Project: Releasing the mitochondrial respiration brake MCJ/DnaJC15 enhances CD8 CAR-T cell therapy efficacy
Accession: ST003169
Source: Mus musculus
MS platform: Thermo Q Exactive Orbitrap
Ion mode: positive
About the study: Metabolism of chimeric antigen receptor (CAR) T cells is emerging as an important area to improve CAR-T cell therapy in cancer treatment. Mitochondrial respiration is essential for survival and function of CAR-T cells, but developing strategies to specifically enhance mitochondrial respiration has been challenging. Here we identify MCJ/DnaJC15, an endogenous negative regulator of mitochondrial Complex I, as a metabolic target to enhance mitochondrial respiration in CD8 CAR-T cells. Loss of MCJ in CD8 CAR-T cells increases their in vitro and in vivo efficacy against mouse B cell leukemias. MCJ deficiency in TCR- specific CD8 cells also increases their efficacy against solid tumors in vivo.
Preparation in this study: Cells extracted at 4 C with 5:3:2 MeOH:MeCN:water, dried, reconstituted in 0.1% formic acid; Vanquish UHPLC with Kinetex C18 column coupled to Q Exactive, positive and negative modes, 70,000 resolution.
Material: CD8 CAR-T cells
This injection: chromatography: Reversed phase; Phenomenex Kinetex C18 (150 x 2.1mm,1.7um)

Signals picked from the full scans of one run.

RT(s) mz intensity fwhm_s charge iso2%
24 90.526 3.3e6 1 - -
25 89.507 5.4e6 4 - -
25 81.521 2.7e6 1 - -
25 98.512 4.9e6 4 - -
26 89.507 5.0e6 2 - -
27 89.507 5.0e6 2 - -
28 89.507 5.0e6 2 - -
28 98.512 4.6e6 1 - -
30 98.512 4.8e6 2 - -
30 158.961 2.5e6 13 - -
31 90.526 3.3e6 5 - -
33 98.512 5.2e6 4 - -
33 110.020 1.8e6 3 - -
33 102.013 4.9e6 1 - -
33 207.985 1.9e6 2 - -
33 198.001 1.4e6 2 - -
33 171.034 5.1e6 1 - -
33 144.043 2.5e6 1 - -
34 116.976 6.1e6 1 - -
34 175.018 5.6e6 1 - -
34 171.034 1.2e7 1 - -
34 125.003 8.0e6 1 - -
35 116.976 1.1e7 1 - -
35 160.007 8.8e6 2 - -
35 273.965 2.1e6 4 - -
35 388.925 1.7e6 4 - -
35 409.438 1.7e6 3 - -
35 279.979 1.6e6 4 - -
35 402.922 1.6e6 4 - -
35 157.994 1.4e6 2 - -
35 300.645 1.3e6 2 - -
35 449.412 1.3e6 3 - -
35 357.944 1.3e6 4 - -
35 130.008 2.4e8 2 - -
35 143.040 1.9e8 2 - -
35 172.018 2.4e7 2 1 -
35 217.982 3.8e6 4 - -
35 303.453 3.6e6 4 - -
35 400.433 1.8e6 4 - -
35 245.977 1.7e6 4 - -
